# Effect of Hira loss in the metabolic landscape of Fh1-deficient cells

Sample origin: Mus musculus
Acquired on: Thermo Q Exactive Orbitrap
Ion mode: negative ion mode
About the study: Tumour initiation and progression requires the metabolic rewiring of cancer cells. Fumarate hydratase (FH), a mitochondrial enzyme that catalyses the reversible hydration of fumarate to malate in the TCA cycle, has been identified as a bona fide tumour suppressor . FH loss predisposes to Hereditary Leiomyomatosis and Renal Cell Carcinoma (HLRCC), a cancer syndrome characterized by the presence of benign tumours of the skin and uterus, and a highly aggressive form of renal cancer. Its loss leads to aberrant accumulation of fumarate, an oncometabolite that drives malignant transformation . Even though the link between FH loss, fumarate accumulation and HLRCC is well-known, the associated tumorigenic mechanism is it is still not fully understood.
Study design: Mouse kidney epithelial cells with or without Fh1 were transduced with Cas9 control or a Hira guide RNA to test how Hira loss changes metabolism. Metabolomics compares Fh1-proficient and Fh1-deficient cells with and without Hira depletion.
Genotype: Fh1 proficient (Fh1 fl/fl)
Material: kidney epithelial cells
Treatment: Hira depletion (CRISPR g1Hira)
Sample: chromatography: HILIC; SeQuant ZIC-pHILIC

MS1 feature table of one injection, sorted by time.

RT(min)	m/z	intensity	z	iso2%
1.25	717.473	1.6e5	-	-
1.25	795.520	1.6e5	-	-
1.25	797.535	1.6e5	1	-
1.25	855.502	9.9e4	-	-
1.27	489.279	3.4e5	1	-
1.27	857.521	2.3e5	1	-
1.27	859.535	1.7e5	-	-
1.27	833.520	1.7e5	-	-
1.27	760.518	1.7e5	-	-
1.27	758.500	1.4e5	-	-
1.27	272.120	1.4e5	-	-
1.27	441.204	1.2e5	-	-
1.27	861.550	9.4e4	1	-
1.29	535.285	5.8e5	1	-
1.29	381.232	4.2e5	-	-
1.29	465.290	4.0e5	1	-
1.29	718.419	2.2e5	1	-
1.29	722.515	1.9e5	-	-
1.29	317.140	1.5e5	-	-
1.29	529.306	1.5e5	-	-
1.29	720.497	1.4e5	-	-
1.29	469.285	1.3e5	-	-
1.29	437.259	1.1e5	-	-
1.29	513.312	1.0e5	-	-
1.31	433.141	6.8e5	1	-
1.31	337.206	6.3e5	1	-
1.31	441.254	4.7e5	1	-
1.31	485.280	3.1e5	-	-
1.31	748.528	2.6e5	-	-
1.31	425.259	2.6e5	1	-
1.31	409.312	2.0e5	-	-
1.31	738.510	1.5e5	-	-
1.31	736.495	1.3e5	-	-
1.31	72.827	1.2e5	-	-
1.31	671.418	1.0e5	-	-
1.33	397.228	8.8e5	1	-
1.33	327.234	6.0e5	-	-
1.33	435.959	5.9e5	-	-
1.33	213.056	5.0e5	-	-
1.33	269.249	3.5e5	-	-
1.33	307.265	2.7e5	-	-
1.33	577.359	2.4e5	1	-
1.33	892.572	2.0e5	-	-
1.33	449.136	1.9e5	-	-
1.33	321.211	1.8e5	-	-
1.33	74.737	1.8e5	-	-
1.33	225.223	1.6e5	-	-
1.33	328.232	1.4e5	-	-
1.33	559.347	1.3e5	-	-
1.33	183.011	1.2e5	-	-
1.33	533.290	1.2e5	-	-
1.33	354.248	1.1e5	-	-
1.33	687.413	9.7e4	-	-
1.33	97.041	9.4e4	-	-
1.35	764.509	1.2e6	-	-
1.35	509.290	9.5e5	1	-
1.35	279.234	9.4e5	1	-
1.35	842.557	9.3e5	-	-
1.35	868.573	7.4e5	1	-
1.35	599.361	6.8e5	1	-
1.35	475.202	6.6e5	1	-
1.35	816.542	6.5e5	-	-
1.35	844.572	6.4e5	1	-
1.35	866.557	5.9e5	1	-
1.35	840.542	5.6e5	1	-
1.35	241.218	5.6e5	-	-
1.35	305.249	5.4e5	1	-
1.35	271.229	5.0e5	-	-
1.35	303.234	4.2e5	-	-
1.35	297.244	3.6e5	-	-
1.35	299.260	3.2e5	-	-
1.35	267.234	3.0e5	-	-
1.35	329.249	3.0e5	-	-
1.35	309.281	2.9e5	-	-
1.35	79.956	2.6e5	-	-
1.35	814.525	2.5e5	1	-
1.35	826.562	2.3e5	-	-
1.35	277.218	2.1e5	-	-
1.35	714.510	1.9e5	-	-
1.35	653.408	1.8e5	1	-
1.35	762.496	1.7e5	-	-
1.35	379.217	1.6e5	-	-
1.35	804.541	1.6e5	-	-
1.35	869.535	1.6e5	1	-
1.35	767.528	1.4e5	-	-
1.35	852.577	1.4e5	-	-
1.35	341.271	1.3e5	-	-
1.35	461.161	1.3e5	-	-
1.35	750.538	1.2e5	-	-
1.35	832.572	1.2e5	-	-
1.35	483.274	1.1e5	-	-
1.35	838.525	1.1e5	-	-
1.37	251.097	1.2e6	-	-
1.37	279.161	7.7e5	1	-
1.37	404.151	7.1e5	1	-
1.37	269.132	6.2e5	-	-
1.37	247.171	5.7e5	-	-
1.37	123.902	4.1e5	-	-
1.37	280.953	3.4e5	-	-
1.37	481.259	2.9e5	-	-
1.37	707.422	2.5e5	-	-
1.37	379.156	2.4e5	-	-
1.37	248.081	2.3e5	-	-
1.37	323.151	2.2e5	-	-
1.37	238.073	2.2e5	-	-
1.37	270.135	2.2e5	-	-
1.37	507.275	2.1e5	-	-
1.37	225.187	2.0e5	-	-
1.37	295.156	2.0e5	-	-
1.37	301.218	2.0e5	-	-
1.37	258.154	2.0e5	-	-
1.37	788.509	1.9e5	-	-
1.37	721.439	1.6e5	-	-
1.37	451.153	1.6e5	-	-
1.37	311.151	1.5e5	-	-
1.37	295.229	1.5e5	-	-
1.37	415.344	1.4e5	-	-
1.37	176.844	1.3e5	-	-
1.37	894.587	1.3e5	-	-
1.37	305.177	1.2e5	-	-
1.37	247.138	1.1e5	-	-
1.37	323.169	9.9e4	-	-
1.39	236.106	1.2e6	1	-
1.39	621.306	7.6e5	-	-
1.39	209.086	7.1e5	-	-
1.39	349.145	5.7e5	1	-
1.39	244.138	5.0e5	-	-
1.39	307.156	4.7e5	-	-
1.39	661.402	4.6e5	1	-
1.39	271.120	4.0e5	-	-
1.39	239.130	3.5e5	-	-
1.39	389.328	3.4e5	-	-
1.39	251.166	3.3e5	-	-
1.39	377.202	2.7e5	-	-
1.39	73.295	2.5e5	-	-
1.39	269.213	2.2e5	-	-
1.39	207.139	2.1e5	-	-
1.39	363.161	2.0e5	-	-
1.39	356.173	1.5e5	-	-
1.39	132.868	1.4e5	-	-
1.39	402.136	1.4e5	-	-
1.39	199.134	1.3e5	-	-
1.39	213.186	1.2e5	-	-
1.39	623.320	1.1e5	-	-
1.41	820.572	1.3e6	1	12
1.41	87.045	1.1e6	-	-
1.41	689.429	1.0e6	1	-
1.41	199.171	9.9e5	-	-
1.41	221.155	9.8e5	1	-
1.41	846.588	6.7e5	1	24
1.41	315.291	6.4e5	1	-
1.41	291.161	6.1e5	-	-
1.41	765.513	5.9e5	1	-
1.41	843.561	5.3e5	-	-
1.41	763.563	5.2e5	1	-
1.41	341.307	5.0e5	1	-
1.41	817.546	4.4e5	-	-
1.41	195.070	3.6e5	-	-
1.41	870.586	3.3e5	1	-
1.41	522.285	3.2e5	1	82
1.41	776.546	3.1e5	1	-
1.41	357.150	3.1e5	-	-
1.41	341.162	2.4e5	-	-
1.41	295.135	2.3e5	-	-
1.41	705.425	2.3e5	-	-
1.41	552.275	2.1e5	-	-
1.41	231.176	2.0e5	-	-
1.41	778.525	2.0e5	1	-
1.41	802.562	1.8e5	1	-
1.41	499.219	1.8e5	-	-
1.41	285.135	1.8e5	-	-
1.41	313.239	1.7e5	-	-
1.41	420.245	1.7e5	-	-
1.41	738.495	1.5e5	-	-
1.41	830.592	1.4e5	-	-
1.41	671.467	1.3e5	-	-
1.41	88.063	1.3e5	-	-
1.41	420.147	1.1e5	-	-
1.41	251.149	1.1e5	-	-
1.41	90.954	1.1e5	-	-
1.41	407.246	1.1e5	-	-
1.43	135.067	1.2e6	-	-
1.43	799.484	1.1e6	1	16
1.43	98.813	9.7e5	-	-
1.43	411.240	9.1e5	1	-
1.43	597.307	6.5e5	1	-
1.43	421.242	5.5e5	1	-
1.43	761.547	5.2e5	1	-
1.43	599.323	4.3e5	1	-
1.43	427.235	3.7e5	-	-
1.43	778.561	3.5e5	1	-
1.43	804.577	2.7e5	1	-
1.43	265.182	2.7e5	-	-
1.43	619.291	2.6e5	-	-
1.43	329.234	2.6e5	-	-
1.43	99.064	2.4e5	-	-
1.43	235.134	2.3e5	-	-
1.43	71.014	2.2e5	-	-
1.43	417.228	2.2e5	-	-
1.43	828.577	2.1e5	1	-
1.43	281.177	2.0e5	-	-
1.43	255.124	2.0e5	-	-
1.43	273.135	1.9e5	-	-
1.43	854.592	1.9e5	-	-
1.43	297.171	1.8e5	-	-
1.43	735.532	1.7e5	-	-
1.43	569.275	1.7e5	-	-
1.43	806.556	1.7e5	-	-
1.43	298.073	1.6e5	-	-
1.43	283.156	1.6e5	-	-
1.43	125.900	1.6e5	-	-
1.43	524.301	1.6e5	-	-
1.43	262.145	1.5e5	-	-
1.43	571.290	1.5e5	-	-
1.43	528.275	1.4e5	-	-
1.43	311.188	1.3e5	-	-
1.43	418.188	1.3e5	-	-
1.43	529.131	1.3e5	-	-
1.43	595.291	1.2e5	-	-
1.43	195.139	1.2e5	-	-
1.43	167.852	1.1e5	-	-
1.45	429.081	1.2e6	1	-
1.45	343.171	8.0e5	1	-
1.45	474.236	7.8e5	1	-
1.45	362.173	5.3e5	-	-
1.45	325.167	4.3e5	-	-
1.45	498.291	4.1e5	1	-
1.45	409.224	4.0e5	-	-
1.45	480.311	4.0e5	-	-
1.45	477.169	3.9e5	1	-
1.45	478.295	3.5e5	-	-
1.45	85.029	3.4e5	-	-
1.45	239.060	3.4e5	-	-
1.45	211.134	3.3e5	-	-
1.45	209.155	3.2e5	-	-
1.45	500.280	3.0e5	-	-
1.45	209.095	3.0e5	-	-
1.45	798.487	2.8e5	-	-
1.45	622.310	2.6e5	-	-
1.45	462.301	1.7e5	-	-
1.45	213.150	1.4e5	-	-
1.45	359.166	1.1e5	-	-
1.45	178.844	1.1e5	-	-
1.45	456.225	9.7e4	-	-
1.46	584.359	9.2e5	1	-
1.46	582.343	7.9e5	1	-
1.46	475.171	4.0e5	-	-
1.46	436.284	3.3e5	-	-
1.46	464.315	3.0e5	-	-
1.46	224.057	2.4e5	-	-
1.46	215.039	2.4e5	-	-
1.46	447.217	1.8e5	-	-
1.46	435.253	1.8e5	-	-
1.46	181.054	1.7e5	-	-
1.46	240.144	1.6e5	-	-
1.46	438.301	1.5e5	-	-
1.46	300.089	1.3e5	-	-
1.46	229.145	1.2e5	-	-
1.46	343.323	1.2e5	-	-
1.48	249.033	2.7e5	-	-
1.48	307.113	1.8e5	-	-
1.48	223.134	1.7e5	-	-
1.48	409.237	1.7e5	-	-
1.48	203.129	9.4e4	-	-
1.50	205.160	9.5e5	1	-
1.50	565.350	2.6e5	1	-
1.50	375.159	2.0e5	-	-
1.50	325.157	1.8e5	-	-
1.50	452.280	1.6e5	-	-
1.50	227.130	1.5e5	-	-
1.50	450.264	1.3e5	-	-
1.50	367.177	1.3e5	-	-
1.50	284.094	1.1e5	-	-
1.50	185.119	1.1e5	-	-
1.50	231.034	1.1e5	-	-
1.52	239.093	9.1e5	1	-
1.52	242.177	8.3e5	-	-
1.52	381.204	7.0e5	1	-
1.52	402.178	4.1e5	1	-
1.52	201.023	3.6e5	-	-
1.52	328.156	3.4e5	-	-
1.52	554.311	2.9e5	-	-
1.52	251.129	2.8e5	-	-
1.52	448.308	2.7e5	-	-
1.52	167.038	2.5e5	-	-
1.52	369.313	2.2e5	-	-
1.52	329.162	2.0e5	-	-
1.52	373.143	1.9e5	-	-
1.52	151.113	1.6e5	-	-
1.52	249.081	1.6e5	-	-
1.52	542.348	1.5e5	-	-
1.52	369.193	1.2e5	-	-
1.52	382.188	1.2e5	-	-
1.52	343.213	1.1e5	-	-
1.52	166.041	1.0e5	-	-
1.52	249.023	9.8e4	-	-
1.52	219.165	9.8e4	-	-
1.54	243.172	1.2e6	-	-
1.54	355.177	4.5e5	1	-
1.54	351.034	4.2e5	-	-
1.54	248.990	3.0e5	-	-
1.54	386.183	2.9e5	-	-
1.54	342.135	2.4e5	-	-
1.54	353.162	2.1e5	-	-
1.54	195.103	1.9e5	-	-
1.54	217.087	1.8e5	-	-
1.54	332.245	1.8e5	-	-
1.54	275.093	1.5e5	-	-
1.54	261.114	1.2e5	-	-
1.54	314.141	1.0e5	-	-
1.56	213.077	1.3e6	1	-
1.56	341.282	1.2e6	-	-
1.56	333.078	1.1e6	-	-
1.56	211.098	5.8e5	-	-
1.56	269.104	5.4e5	-	-
1.56	237.114	4.8e5	-	-
1.56	409.109	4.2e5	1	-
1.56	102.056	3.8e5	-	-
1.56	254.104	2.9e5	-	-
1.56	198.078	2.9e5	-	-
1.56	277.018	2.8e5	-	-
1.56	213.114	2.4e5	-	-
1.56	194.119	2.1e5	-	-
1.56	201.114	2.0e5	-	-
1.56	183.102	2.0e5	-	-
1.56	225.114	1.8e5	-	-
1.56	317.082	1.5e5	-	-
1.56	173.119	1.2e5	-	-
1.56	181.087	1.2e5	-	-
1.58	199.061	1.2e6	-	-
1.58	192.067	1.0e6	-	-
1.58	172.098	9.9e5	-	-
1.58	188.093	9.0e5	-	-
1.58	241.072	8.0e5	-	-
1.58	227.093	7.3e5	-	-
1.58	171.067	7.2e5	-	-
1.58	215.093	7.2e5	-	-
1.58	231.135	6.8e5	-	-
1.58	257.104	6.7e5	-	-
1.58	211.062	6.0e5	-	-
1.58	226.109	5.9e5	-	-
1.58	170.083	5.7e5	-	-
1.58	201.125	5.2e5	-	-
1.58	185.046	4.9e5	-	-
1.58	225.077	4.7e5	-	-
1.58	158.083	4.6e5	-	-
1.58	157.087	4.4e5	-	-
1.58	267.125	4.2e5	-	-
1.58	206.082	4.2e5	-	-
1.58	214.072	4.1e5	-	-
1.58	283.119	3.9e5	-	-
1.58	87.009	3.8e5	-	-
1.58	199.098	3.7e5	-	-
1.58	224.093	3.5e5	-	-
1.58	231.088	3.5e5	-	-
1.58	241.109	3.0e5	-	-
1.58	265.120	3.0e5	-	-
1.58	241.145	2.9e5	-	-
1.58	187.098	2.9e5	-	-
1.58	267.082	2.7e5	-	-
1.58	245.104	2.6e5	-	-
1.58	210.077	2.5e5	-	-
1.58	155.072	2.5e5	-	-
1.58	197.082	2.4e5	-	-
1.58	229.109	2.3e5	-	-
1.58	175.062	2.1e5	-	-
1.58	242.104	2.1e5	-	-
1.58	203.093	2.0e5	-	-
1.58	173.082	2.0e5	-	-
1.58	312.146	1.8e5	-	-
1.58	299.114	1.7e5	-	-
1.58	270.099	1.7e5	-	-
1.58	155.108	1.6e5	-	-
1.58	243.124	1.6e5	-	-
1.58	196.098	1.4e5	-	-
1.58	344.151	1.4e5	-	-
1.58	277.109	1.4e5	-	-
1.58	258.099	1.3e5	-	-
1.58	317.125	1.3e5	-	-
1.58	385.151	1.2e5	-	-
1.58	167.072	1.1e5	-	-
1.58	273.099	1.1e5	-	-
1.58	111.045	1.1e5	-	-
1.58	252.089	9.9e4	-	-
1.58	287.151	9.5e4	-	-
1.60	157.051	1.2e6	-	-
1.60	215.057	1.1e6	-	-
1.60	173.046	1.1e6	-	-
1.60	282.099	9.2e5	1	-
1.60	296.115	8.7e5	-	-
1.60	243.088	7.7e5	-	-
1.60	311.114	7.6e5	-	-
1.60	201.077	7.0e5	-	-
1.60	240.088	5.8e5	-	-
1.60	156.067	5.6e5	-	-
1.60	181.062	3.9e5	-	-
1.60	258.146	3.9e5	-	-
1.60	138.087	2.9e5	-	-
1.60	329.125	2.8e5	-	-
1.60	259.083	2.6e5	-	-
